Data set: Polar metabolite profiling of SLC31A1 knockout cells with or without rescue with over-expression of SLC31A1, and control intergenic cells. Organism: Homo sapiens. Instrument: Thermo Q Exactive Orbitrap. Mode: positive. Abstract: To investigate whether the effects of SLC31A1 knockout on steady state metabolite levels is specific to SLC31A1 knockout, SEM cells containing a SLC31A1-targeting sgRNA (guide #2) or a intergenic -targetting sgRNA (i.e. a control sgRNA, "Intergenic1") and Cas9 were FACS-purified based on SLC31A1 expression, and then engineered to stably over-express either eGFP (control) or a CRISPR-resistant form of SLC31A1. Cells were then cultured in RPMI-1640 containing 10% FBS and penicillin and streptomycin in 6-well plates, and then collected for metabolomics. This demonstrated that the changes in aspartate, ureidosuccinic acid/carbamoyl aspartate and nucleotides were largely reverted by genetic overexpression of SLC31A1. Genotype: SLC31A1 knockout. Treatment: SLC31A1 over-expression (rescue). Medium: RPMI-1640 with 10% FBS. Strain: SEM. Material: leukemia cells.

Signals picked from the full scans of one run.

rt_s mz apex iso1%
514 244.081 4.3e6 11
516 143.045 1.5e8 5
516 203.066 1.1e8 8
516 125.035 2.4e7 5
516 132.102 1.8e7 7
516 166.061 1.4e7 6
516 233.113 6.9e6 9
516 233.149 6.2e6 10
516 204.044 5.0e6 7
516 114.091 4.2e6 9
517 212.095 5.9e7 7
517 219.097 2.3e7 8
517 192.087 4.3e6 9
519 215.066 5.6e6 9
519 74.060 5.0e6 -
519 148.060 4.6e6 -
519 239.139 4.0e6 13
520 147.040 1.0e7 5
520 202.035 7.5e6 9
520 146.165 6.1e6 -
524 192.050 6.9e6 8
527 358.126 8.6e6 13
527 102.055 8.4e6 -
530 125.076 1.7e7 -
530 116.107 8.6e6 7
532 713.067 8.7e6 -
532 90.055 7.8e6 -
532 715.064 7.4e6 6
532 711.070 7.0e6 7
532 338.050 5.3e6 -
532 446.054 4.2e6 -
533 333.086 1.1e8 11
533 120.065 9.3e7 4
533 102.055 1.6e7 4
533 440.061 1.1e7 17
533 74.060 8.3e6 7
535 156.077 1.1e8 8
535 86.060 2.2e7 5
535 284.106 1.6e7 8
535 110.071 1.6e7 6
535 233.077 1.2e7 -
535 114.055 1.1e7 7
535 355.068 8.5e6 15
535 262.103 5.6e6 22
535 258.092 5.1e6 -
536 132.066 6.0e8 5
536 165.088 8.0e7 -
536 362.084 4.0e7 11
536 118.079 1.5e7 -
536 129.066 1.4e7 -
536 361.087 1.0e7 -
536 258.121 9.2e6 -
536 164.085 4.4e6 -
538 258.110 2.0e9 9
538 132.076 3.0e8 4
538 104.107 1.8e8 -
538 90.055 2.2e7 5
538 441.163 1.8e7 21
538 336.088 1.8e7 8
538 280.092 1.3e7 8
538 184.073 7.2e6 -
538 259.107 6.8e6 -
538 432.143 5.5e6 21
538 124.999 4.9e6 -
543 104.107 1.9e8 -
543 90.055 2.8e7 4
543 94.062 4.6e6 -
544 129.066 1.8e7 6
546 90.055 2.7e7 -
547 132.102 1.5e7 -
547 105.110 1.2e7 4
547 110.071 4.9e6 -
547 261.108 4.7e6 9
551 118.086 4.9e6 -
552 83.060 4.2e6 -
554 170.058 5.7e7 4
554 146.092 2.9e7 4
554 84.044 1.6e7 -
554 265.112 1.0e7 15
554 348.070 5.7e6 12
557 131.053 2.6e7 2
557 126.022 7.4e6 -
557 147.070 4.0e6 -
559 147.076 5.7e8 6
559 130.050 4.6e8 6
559 664.117 2.2e7 25
559 171.076 1.6e7 7
559 173.056 1.2e7 7
559 101.071 8.3e6 6
560 84.044 2.4e7 4
560 148.073 4.5e6 -
565 126.022 4.3e7 3
565 123.055 8.1e6 7
568 133.061 6.8e7 4
568 146.165 1.7e7 7
568 90.055 1.0e7 4
568 361.183 6.1e6 15
568 87.055 5.3e6 4
570 446.187 1.1e7 18
570 365.105 6.7e6 13
571 74.096 7.4e6 -
571 83.060 4.4e6 -
573 104.071 3.8e7 5
573 219.134 7.4e6 10
576 118.086 1.3e7 5
576 87.044 7.0e6 5
576 86.060 6.5e6 5
579 203.114 5.3e6 8
581 132.102 1.8e7 7
581 106.050 7.7e6 -
581 298.097 6.7e6 13
583 399.145 6.9e7 16
583 131.118 3.7e7 6
583 114.091 1.7e7 7
583 76.039 4.7e6 -
586 106.050 1.2e7 5
586 161.128 7.6e6 10
589 216.063 9.6e6 9
589 184.087 4.4e6 -
591 84.044 1.9e7 6
591 206.055 1.9e7 9
591 125.000 1.4e7 -
591 427.106 1.3e7 -
591 185.070 1.0e7 -
591 184.062 8.1e6 -
591 156.042 4.0e6 -
592 184.073 3.3e9 5
592 148.060 4.1e8 0
592 367.139 4.0e8 11
592 130.050 1.1e8 5
592 149.064 2.3e7 2
592 102.055 1.7e7 5
592 550.206 9.7e6 21
592 339.108 8.1e6 9
594 184.080 1.5e7 -
594 184.139 5.5e6 -
594 184.060 5.4e6 -
595 184.082 2.4e7 -
595 98.984 4.0e6 -
597 460.205 5.0e6 -
597 184.008 4.8e6 -
597 184.141 4.1e6 -
599 262.050 6.8e7 4
600 74.096 5.1e6 -
602 277.139 3.8e7 13
602 136.060 8.1e6 -
602 688.136 5.2e6 29
602 220.081 4.4e6 11
605 134.045 4.7e6 7
606 505.069 1.3e8 20
606 508.073 7.7e6 15
608 132.102 1.6e7 7
608 428.037 1.5e7 11
614 250.092 8.5e6 9
619 166.071 7.3e7 6
619 134.117 9.7e6 6
619 608.089 7.1e6 23
619 204.087 4.9e6 9
621 245.113 6.6e6 11
622 185.056 4.6e6 8
624 365.105 8.1e6 15
632 231.097 6.1e6 10
635 206.066 4.3e6 8
640 188.176 1.1e7 9
643 263.124 6.5e6 11
653 147.076 4.3e6 5
656 132.102 1.1e7 -
659 136.062 1.0e7 -
661 212.095 3.2e7 8
661 706.227 4.1e6 -
661 617.949 4.0e6 -
662 508.003 6.8e7 11
662 529.972 2.3e7 24
662 570.999 1.2e7 25
670 140.082 1.0e7 8
672 405.010 6.4e6 11
677 136.062 2.6e7 5
677 132.102 8.3e6 -
677 74.096 7.6e6 -
678 291.130 7.5e6 11
685 203.150 6.4e6 9
686 148.060 2.1e7 5
686 305.098 1.3e7 12
688 327.080 9.2e6 12
688 157.170 7.2e6 -
688 709.935 6.9e6 5
688 350.156 6.5e6 13
688 828.090 5.0e6 81
690 242.642 1.0e7 23
690 710.078 6.6e6 3
690 710.222 5.4e6 -
690 709.792 5.2e6 9
690 827.923 4.2e6 124
693 277.103 6.2e6 12
699 337.124 1.4e7 13
707 132.102 7.7e6 -
718 613.159 6.9e6 24
727 484.976 9.7e6 10
727 502.003 6.9e6 9
746 483.992 5.2e6 10
751 74.096 6.9e6 -
754 116.071 8.2e6 6
754 132.102 7.9e6 -
754 133.097 7.9e6 5
764 146.165 6.9e6 7
769 161.128 9.3e6 8
785 523.998 5.2e6 13
801 136.062 5.8e6 -
809 74.096 6.6e6 -
819 155.127 1.3e7 -
819 147.113 8.7e6 6
819 137.103 6.4e6 -
819 130.086 5.3e6 7
824 344.059 3.5e7 12
824 322.077 3.1e7 12
824 367.135 1.2e7 14
824 132.102 8.7e6 -
824 360.033 5.8e6 13
843 74.096 8.2e6 5
848 175.119 3.1e8 7
848 176.116 4.4e6 8
850 185.127 5.8e7 -
859 136.062 4.2e6 -
902 74.096 6.4e6 -
913 74.096 6.1e6 -
913 132.102 6.0e6 -
926 74.096 6.7e6 -
929 74.096 6.6e6 -
944 74.096 6.8e6 -
960 74.096 6.6e6 -
980 74.096 6.4e6 -
985 74.096 6.4e6 -
1006 74.096 6.4e6 -
1050 72.081 4.1e6 5
1057 74.096 5.5e6 -
1069 234.918 1.6e8 2
1069 424.864 1.8e7 -
1069 402.882 1.6e7 6
1069 530.829 1.1e7 -
1069 508.847 9.5e6 -
1069 614.811 9.1e6 9
1069 720.775 8.1e6 -
1069 698.767 7.2e6 -
1069 486.864 6.6e6 -
1069 804.759 6.6e6 11
1069 570.847 6.6e6 7
1069 676.811 6.3e6 10
1069 464.883 5.1e6 -
1069 654.829 4.8e6 7
1069 128.958 4.4e6 -
1071 128.953 5.6e8 1
1071 274.910 1.8e8 -
1071 340.882 9.5e7 4
1071 380.874 7.7e7 4
1071 168.946 5.8e7 2
1071 486.839 4.2e7 5
1071 552.811 3.7e7 7
1071 314.903 3.0e7 3
1071 208.938 2.8e7 1
1071 318.900 2.0e7 -
1071 420.867 1.8e7 5
1071 592.803 1.8e7 6
1071 636.793 1.3e7 7
1071 764.739 9.3e6 7
1071 358.892 8.3e6 -
1071 252.928 8.0e6 3
1071 592.829 7.3e6 9
1071 826.739 5.2e6 11
1071 742.757 4.7e6 11
1073 446.846 5.1e7 5
1073 658.775 1.6e7 9
1073 354.895 1.2e7 3
1073 782.776 5.2e6 -
1074 698.794 7.3e6 -
1076 275.913 4.4e6 -
1076 128.957 4.3e6 -
1081 296.918 6.6e6 -
1088 462.820 5.1e6 5
1090 290.884 2.4e7 2
1090 356.856 1.2e7 4
1090 396.848 9.7e6 4
1092 250.892 2.8e7 2
1092 224.912 4.5e6 -
1093 144.927 1.1e8 1
1093 184.920 1.3e7 1
1093 372.830 6.3e6 5
1093 412.822 5.1e6 5
1095 266.865 1.6e7 3
1095 306.858 1.2e7 2
1095 78.956 9.0e6 -
1096 200.894 7.9e6 1
1096 322.832 7.0e6 2
1098 160.901 6.2e7 1
1100 282.839 9.7e6 2
1101 94.930 1.2e7 -
1101 298.813 4.6e6 3
1103 176.875 2.5e7 1
1113 128.953 1.1e7 -
1113 74.096 4.9e6 -
1121 74.096 5.0e6 -
1129 74.096 5.8e6 -
1150 74.096 5.8e6 -
1185 74.096 6.7e6 -
